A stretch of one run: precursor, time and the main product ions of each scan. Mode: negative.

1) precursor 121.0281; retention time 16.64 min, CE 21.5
  121.028 (999)
  69.587 (263)
  94.028 (55)
  97.269 (22)
  54.145 (18)

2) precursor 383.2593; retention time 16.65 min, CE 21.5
  383.259 (999)
  207.139 (11)

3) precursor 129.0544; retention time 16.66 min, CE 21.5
  85.028 (999)
  99.924 (410)
  101.023 (366)
  129.054 (250)
  59.972 (148)
  84.880 (147)

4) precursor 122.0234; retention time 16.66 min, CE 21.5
  122.023 (999)
  69.059 (739)
  69.055 (413)
  94.028 (310)

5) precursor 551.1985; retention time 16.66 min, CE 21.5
  112.984 (999)
  68.994 (136)
  109.997 (25)
  491.745 (24)
  60.083 (22)
  75.875 (20)

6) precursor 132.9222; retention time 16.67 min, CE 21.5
  115.919 (999)
  132.922 (191)
  100.932 (68)
  116.919 (46)
  70.915 (29)
  116.927 (10)

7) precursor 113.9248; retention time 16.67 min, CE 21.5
  113.925 (999)
  68.994 (917)
  69.998 (902)
  97.930 (103)
  59.049 (37)
  84.043 (18)
  77.101 (16)
  94.978 (16)

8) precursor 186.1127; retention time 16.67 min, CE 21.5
  186.113 (999)
  125.096 (561)
  158.892 (183)
  142.897 (121)
  139.888 (63)
  141.904 (40)
  142.094 (33)
  97.913 (25)
  165.009 (24)
  169.086 (20)
  57.966 (19)
  57.926 (17)
  50.027 (17)

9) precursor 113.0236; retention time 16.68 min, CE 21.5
  68.994 (999)
  59.049 (13)

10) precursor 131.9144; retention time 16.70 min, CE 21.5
  115.919 (999)
  99.924 (86)
  100.932 (61)
  114.002 (13)
  93.907 (12)

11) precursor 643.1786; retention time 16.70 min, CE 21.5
  158.975 (999)
  115.919 (523)
  100.932 (183)
  71.003 (179)
  174.088 (42)
  461.528 (41)
  471.443 (41)
  176.099 (40)
  254.002 (40)
  441.499 (40)
  191.975 (35)

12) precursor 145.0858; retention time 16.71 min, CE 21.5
  115.919 (999)
  100.932 (505)
  116.919 (126)
  101.059 (67)
  99.924 (66)
  101.932 (51)
  83.049 (47)
  116.927 (40)
  145.086 (38)
  99.080 (20)
  132.923 (13)

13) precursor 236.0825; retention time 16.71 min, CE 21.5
  178.040 (999)
  176.025 (740)
  103.919 (381)
  91.930 (331)
  174.010 (235)
  203.940 (229)
  236.084 (212)
  204.940 (208)
  145.930 (133)
  112.984 (128)
  190.927 (126)
  161.893 (104)
  194.033 (83)

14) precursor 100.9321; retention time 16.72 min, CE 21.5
  100.932 (999)
  83.929 (5)

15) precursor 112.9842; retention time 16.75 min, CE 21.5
  68.994 (999)
  112.984 (92)
  69.483 (35)
  59.049 (12)

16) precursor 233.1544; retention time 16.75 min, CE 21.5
  233.154 (999)
  188.942 (19)
  201.940 (17)
  159.065 (15)
  92.075 (9)
  160.068 (9)
  73.891 (8)
  100.037 (8)

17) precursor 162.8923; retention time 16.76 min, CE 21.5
  162.892 (999)
  119.049 (77)
  118.991 (67)
  118.923 (35)
  116.927 (26)

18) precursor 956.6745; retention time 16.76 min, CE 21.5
  738.508 (999)
  279.233 (737)
  476.279 (56)
  82.059 (55)
  458.265 (22)
  739.517 (18)
  738.647 (16)

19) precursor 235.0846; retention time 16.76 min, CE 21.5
  145.015 (999)
  146.958 (628)
  90.932 (585)
  202.939 (556)
  102.932 (412)
  103.919 (384)
  176.025 (317)
  128.984 (306)
  159.883 (293)
  173.011 (247)
  160.892 (234)
  178.041 (215)
  188.229 (194)

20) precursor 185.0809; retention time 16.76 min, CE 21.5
  156.894 (999)
  141.091 (727)
  140.899 (588)
  185.081 (528)
  125.096 (155)
  123.080 (110)
  141.904 (63)
  59.012 (56)
  107.004 (46)
  181.923 (46)
  130.088 (44)

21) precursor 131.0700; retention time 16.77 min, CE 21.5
  113.925 (999)
  131.070 (686)
  87.043 (630)
  99.924 (503)
  85.064 (360)
  88.875 (90)

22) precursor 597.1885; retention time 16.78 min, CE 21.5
  158.974 (999)
  115.919 (408)
  112.984 (159)
  100.932 (151)
  396.434 (21)
  415.213 (21)
  74.994 (19)

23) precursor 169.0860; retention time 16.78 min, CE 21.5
  125.096 (999)
  169.086 (478)
  125.060 (140)
  97.064 (85)
  71.049 (84)
  141.091 (42)
  69.033 (37)
  107.137 (34)
  70.899 (33)
  163.017 (33)

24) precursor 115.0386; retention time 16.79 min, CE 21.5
  99.924 (999)
  68.994 (345)
  97.930 (151)
  71.049 (29)
  53.002 (21)

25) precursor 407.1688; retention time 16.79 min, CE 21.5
  112.984 (999)
  71.199 (260)
  71.204 (204)
  177.612 (87)
  184.157 (87)
  108.379 (83)
  149.672 (80)
  222.554 (76)
  112.793 (76)
  116.600 (75)
  92.222 (71)

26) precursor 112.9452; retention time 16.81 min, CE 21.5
  68.994 (999)
  59.049 (14)
  70.402 (10)

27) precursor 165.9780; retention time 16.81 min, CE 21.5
  165.978 (999)
  166.050 (119)
  166.013 (31)
  165.051 (23)

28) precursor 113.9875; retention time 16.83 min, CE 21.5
  68.994 (999)
  69.998 (897)
  113.988 (191)
  97.930 (85)
  57.033 (31)
  59.049 (21)
  71.017 (20)
  53.002 (18)

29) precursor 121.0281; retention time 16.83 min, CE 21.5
  121.028 (999)
  94.028 (56)
  113.927 (19)

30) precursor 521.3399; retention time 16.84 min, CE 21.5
  521.340 (999)
  69.936 (230)
  57.928 (53)
  69.932 (45)
  292.735 (25)
  214.072 (22)
  150.891 (20)
  80.057 (18)

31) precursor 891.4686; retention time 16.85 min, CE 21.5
  583.233 (999)
  799.455 (679)
  579.201 (525)
  539.244 (493)
  535.212 (211)
  555.238 (173)
  537.228 (152)
  891.473 (127)
  270.967 (91)
  533.194 (82)
  551.207 (80)
  338.735 (78)
  822.765 (76)
  859.397 (72)

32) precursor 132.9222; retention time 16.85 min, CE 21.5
  115.919 (999)
  132.922 (175)
  100.932 (60)
  116.919 (44)
  70.914 (35)
  116.927 (12)

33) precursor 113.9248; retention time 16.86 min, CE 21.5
  68.994 (999)
  69.998 (820)
  113.925 (732)
  97.930 (61)
  59.049 (30)
  70.028 (27)
  57.033 (22)
  92.018 (21)
  51.917 (18)
  59.023 (17)

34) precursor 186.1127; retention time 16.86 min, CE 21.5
  186.113 (999)
  125.096 (580)
  158.892 (119)
  142.897 (95)
  169.086 (17)
  70.072 (16)

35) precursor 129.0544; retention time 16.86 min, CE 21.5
  85.028 (999)
  70.934 (724)
  70.930 (421)
  129.054 (370)
  99.924 (319)
  101.023 (281)
  84.984 (234)
  70.927 (187)
  113.015 (178)

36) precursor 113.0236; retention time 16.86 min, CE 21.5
  68.994 (999)
  59.049 (13)

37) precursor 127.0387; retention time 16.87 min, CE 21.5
  70.073 (999)
  127.039 (338)
  83.049 (236)

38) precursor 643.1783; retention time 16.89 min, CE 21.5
  158.974 (999)
  69.058 (788)
  115.919 (433)
  69.062 (294)
  100.932 (221)
  412.697 (50)
  62.887 (46)
  128.891 (46)
  50.032 (44)

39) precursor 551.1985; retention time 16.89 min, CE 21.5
  112.984 (999)
  68.994 (90)
  362.203 (33)
  51.046 (32)
  470.008 (32)
  77.038 (30)

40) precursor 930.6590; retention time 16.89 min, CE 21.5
  712.492 (999)
  277.217 (589)
  255.233 (182)
  71.093 (77)
  452.280 (51)
  335.364 (17)
  713.711 (17)
  359.257 (14)

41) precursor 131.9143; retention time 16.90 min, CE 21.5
  115.919 (999)
  99.924 (87)
  100.932 (75)
  51.970 (19)

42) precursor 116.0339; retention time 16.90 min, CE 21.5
  99.924 (999)
  73.028 (100)
  100.924 (41)

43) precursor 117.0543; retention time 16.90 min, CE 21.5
  99.924 (999)
  73.028 (140)
  100.924 (118)

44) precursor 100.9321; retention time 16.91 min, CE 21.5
  100.932 (999)
  71.029 (8)
  67.923 (7)

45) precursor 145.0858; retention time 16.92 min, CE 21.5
  115.919 (999)
  100.932 (351)
  116.919 (112)
  83.049 (71)
  101.059 (69)
  145.086 (65)
  99.924 (55)
  101.932 (50)
  70.015 (50)
  116.927 (41)
  99.080 (40)
  70.010 (30)

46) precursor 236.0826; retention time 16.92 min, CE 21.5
  178.040 (999)
  176.024 (755)
  103.919 (433)
  91.930 (230)
  236.083 (228)
  174.008 (226)
  203.941 (102)
  186.996 (89)
  207.882 (89)
  73.893 (87)

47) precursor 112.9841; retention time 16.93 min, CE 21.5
  68.994 (999)
  112.984 (94)
  59.049 (15)

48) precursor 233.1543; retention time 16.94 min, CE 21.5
  233.154 (999)
  188.942 (26)
  83.049 (17)
  200.939 (17)
  201.940 (14)
  159.066 (12)
  97.064 (11)
  160.835 (8)
  69.065 (7)
  90.991 (7)
  122.103 (7)

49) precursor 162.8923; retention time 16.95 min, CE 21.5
  162.892 (999)
  118.991 (68)
  119.049 (59)
  118.923 (29)
  123.133 (17)
  112.923 (14)

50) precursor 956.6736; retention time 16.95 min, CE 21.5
  738.508 (999)
  279.233 (789)
  476.279 (49)
  82.058 (33)
  279.202 (33)
  277.216 (31)
  458.260 (27)
  297.996 (26)
  799.378 (25)
  278.206 (24)
  747.662 (24)
  796.997 (23)
  82.054 (23)
  470.421 (22)

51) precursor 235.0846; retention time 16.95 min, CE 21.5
  145.016 (999)
  90.932 (574)
  202.938 (452)
  146.959 (429)
  176.024 (266)
  106.927 (211)
  203.942 (199)
  81.981 (157)

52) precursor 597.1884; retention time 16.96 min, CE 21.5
  158.974 (999)
  115.919 (485)
  100.932 (201)
  112.984 (111)
  506.062 (23)
  550.487 (21)
  140.171 (21)
  515.280 (21)
  116.927 (20)
  64.884 (19)
  150.877 (17)
  214.132 (17)
  77.902 (16)
  72.037 (15)

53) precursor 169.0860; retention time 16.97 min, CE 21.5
  125.096 (999)
  169.086 (465)
  71.049 (91)
  125.060 (82)
  97.064 (79)
  83.049 (35)
  71.012 (34)
  126.099 (34)
  123.080 (34)
  128.078 (32)
  74.948 (31)
  54.956 (28)

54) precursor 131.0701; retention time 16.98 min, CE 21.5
  113.925 (999)
  131.070 (611)
  99.925 (586)
  87.044 (472)
  85.064 (324)
  113.023 (164)
  98.938 (106)
  94.110 (102)
  92.004 (92)
  59.986 (89)
  102.850 (86)
  59.012 (80)

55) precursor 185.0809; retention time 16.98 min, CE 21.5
  156.894 (999)
  141.091 (748)
  140.899 (456)
  185.081 (441)
  125.096 (243)
  123.080 (117)
  127.888 (56)
  139.888 (56)
  141.904 (48)
  130.922 (44)
  59.012 (44)
  82.108 (42)

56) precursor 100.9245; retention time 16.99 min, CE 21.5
  100.932 (999)
  99.924 (384)
  100.925 (380)
  100.966 (10)
  101.023 (7)
  100.896 (6)
  100.902 (5)

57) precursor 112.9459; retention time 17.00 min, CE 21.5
  68.994 (999)
  59.049 (14)

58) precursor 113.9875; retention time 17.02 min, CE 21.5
  68.994 (999)
  69.998 (984)
  113.988 (178)
  97.930 (111)
  59.049 (41)
  57.033 (29)
  71.919 (23)

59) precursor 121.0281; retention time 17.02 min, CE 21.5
  121.028 (999)
  70.833 (120)
  94.028 (58)
  69.645 (22)
  108.621 (20)
  86.438 (20)
  71.801 (19)

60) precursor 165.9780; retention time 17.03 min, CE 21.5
  165.978 (999)
  116.927 (48)
  122.060 (33)
  136.890 (27)

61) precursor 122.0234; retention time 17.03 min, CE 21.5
  122.024 (999)
  94.028 (280)
  95.012 (48)
  97.856 (36)

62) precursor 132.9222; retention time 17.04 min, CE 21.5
  115.919 (999)
  132.922 (194)
  100.932 (65)
  116.919 (37)
  70.914 (23)

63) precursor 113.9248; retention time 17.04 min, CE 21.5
  68.994 (999)
  113.925 (944)
  69.998 (928)
  97.930 (101)
  59.049 (46)
  57.033 (20)
  68.064 (17)
  94.867 (15)

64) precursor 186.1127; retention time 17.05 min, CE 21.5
  186.113 (999)
  125.096 (599)
  158.892 (177)
  142.897 (152)
  70.934 (53)
  70.930 (41)
  139.888 (31)
  141.904 (27)
  120.863 (24)
  169.086 (22)
  127.888 (20)
  97.064 (19)
  143.107 (19)

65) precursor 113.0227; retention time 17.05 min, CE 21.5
  68.994 (999)
  59.049 (14)

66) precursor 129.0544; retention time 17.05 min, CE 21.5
  85.028 (999)
  129.055 (575)
  99.924 (438)
  101.023 (346)
  86.059 (257)
  106.866 (257)
  90.083 (213)
  83.945 (209)

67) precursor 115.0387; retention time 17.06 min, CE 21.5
  99.924 (999)
  68.994 (338)
  97.930 (95)
  115.039 (30)
  71.012 (24)
  71.049 (21)
  104.979 (17)

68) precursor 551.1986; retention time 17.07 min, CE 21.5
  112.984 (999)
  69.003 (239)
  68.994 (124)
  68.999 (91)
  312.255 (15)
  317.087 (12)
  460.785 (12)
  529.063 (11)

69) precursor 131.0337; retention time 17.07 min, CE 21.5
  68.962 (999)
  113.925 (518)
  87.044 (323)
  99.924 (205)
  131.034 (160)
  85.064 (107)
  113.023 (42)
  99.120 (40)

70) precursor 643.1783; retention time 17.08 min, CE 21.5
  158.974 (999)
  115.919 (392)
  100.932 (155)
  264.331 (33)

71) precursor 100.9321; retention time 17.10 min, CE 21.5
  100.932 (999)
  100.925 (395)
  99.924 (347)
  101.023 (11)

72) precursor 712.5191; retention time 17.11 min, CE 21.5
  158.974 (999)
  115.919 (378)
  100.932 (170)
  655.717 (29)
  277.217 (29)
  641.487 (28)
  495.946 (28)
  124.836 (23)
  95.088 (21)

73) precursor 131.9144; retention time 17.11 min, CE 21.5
  115.919 (999)
  99.924 (67)
  70.895 (59)
  100.932 (56)
  55.063 (15)
  74.957 (14)
  101.131 (14)
  74.969 (12)

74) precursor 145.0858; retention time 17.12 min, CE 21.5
  115.919 (999)
  100.932 (497)
  116.919 (99)
  99.924 (58)
  101.059 (55)
  101.932 (52)
  116.927 (50)
  83.049 (49)
  145.086 (45)
  99.080 (28)

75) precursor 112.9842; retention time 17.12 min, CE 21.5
  68.994 (999)
  112.984 (103)
  69.484 (40)
  59.049 (14)

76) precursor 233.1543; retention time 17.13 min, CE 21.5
  233.154 (999)
  200.939 (24)
  159.066 (17)
  83.049 (16)
  188.942 (15)
  201.941 (12)
  97.064 (9)
  207.796 (8)
  221.197 (7)
  75.931 (7)
  62.056 (7)

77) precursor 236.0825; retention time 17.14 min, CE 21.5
  178.040 (999)
  176.025 (626)
  236.083 (291)
  91.930 (280)
  103.919 (272)
  174.009 (191)
  204.940 (146)
  145.930 (134)
  87.924 (108)
  134.025 (106)
  203.939 (103)
  120.998 (94)
  162.891 (86)
  112.985 (77)

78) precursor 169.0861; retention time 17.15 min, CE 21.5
  125.096 (999)
  169.086 (389)
  125.059 (104)
  71.049 (73)
  97.064 (68)
  123.080 (37)
  83.049 (35)
  62.985 (27)

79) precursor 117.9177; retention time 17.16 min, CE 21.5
  99.924 (999)
  69.003 (436)
  117.918 (393)
  100.924 (160)
  101.922 (41)
  101.929 (14)

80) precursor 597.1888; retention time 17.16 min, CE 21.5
  158.974 (999)
  115.919 (460)
  100.932 (171)
  112.984 (111)
  325.256 (22)
  400.926 (21)
  101.083 (20)
  143.166 (18)
  50.024 (18)

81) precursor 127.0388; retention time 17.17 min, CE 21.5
  83.049 (999)
  127.039 (877)

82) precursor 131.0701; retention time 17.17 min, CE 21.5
  113.925 (999)
  87.044 (764)
  99.924 (561)
  131.070 (522)
  85.064 (265)
  88.047 (95)

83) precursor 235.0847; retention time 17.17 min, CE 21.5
  145.016 (999)
  146.958 (544)
  202.939 (515)
  90.932 (461)
  173.011 (337)
  103.919 (303)
  102.932 (290)
  145.930 (231)
  176.024 (175)
  95.995 (161)

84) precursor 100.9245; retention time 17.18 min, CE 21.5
  100.925 (999)
  57.033 (17)

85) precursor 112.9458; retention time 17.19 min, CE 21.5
  68.994 (999)
  70.404 (14)
  59.049 (13)

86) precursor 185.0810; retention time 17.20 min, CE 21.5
  156.894 (999)
  141.091 (893)
  185.081 (676)
  140.899 (662)
  125.096 (294)
  141.903 (114)
  138.890 (105)
  123.080 (93)
  127.888 (67)
  97.064 (66)
  181.909 (63)
  99.925 (63)
  139.888 (62)
  147.935 (60)

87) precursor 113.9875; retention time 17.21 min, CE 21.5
  68.994 (999)
  69.998 (817)
  113.987 (172)
  97.930 (120)
  59.049 (34)
  70.028 (19)

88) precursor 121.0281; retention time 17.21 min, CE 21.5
  121.028 (999)
  69.436 (335)
  94.028 (54)
  97.265 (30)
  97.270 (21)
  52.644 (16)

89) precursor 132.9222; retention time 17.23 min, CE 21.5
  115.919 (999)
  132.922 (189)
  100.932 (56)
  116.919 (44)
  70.916 (23)

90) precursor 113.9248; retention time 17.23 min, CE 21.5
  113.925 (999)
  68.994 (941)
  69.998 (844)
  97.930 (119)
  59.049 (34)
  57.033 (26)

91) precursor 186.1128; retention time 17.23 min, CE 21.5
  186.113 (999)
  125.096 (591)
  158.892 (202)
  142.897 (120)
  127.888 (44)
  142.122 (37)
  139.888 (34)
  141.904 (23)
  59.012 (23)
  99.924 (22)
  169.086 (19)
  51.945 (19)
  59.958 (18)
  71.002 (18)

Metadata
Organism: Solanum lycopersicum
Instrument: Thermo Q Exactive Plus Orbitrap
Study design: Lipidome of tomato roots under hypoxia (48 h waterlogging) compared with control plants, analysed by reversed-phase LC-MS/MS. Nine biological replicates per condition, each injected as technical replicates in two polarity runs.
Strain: Moneymaker
Material: roots
Extract: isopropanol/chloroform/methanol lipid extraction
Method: C30 reversed phase, negative mode
Treatment: hypoxia (48 h waterlogging)
Data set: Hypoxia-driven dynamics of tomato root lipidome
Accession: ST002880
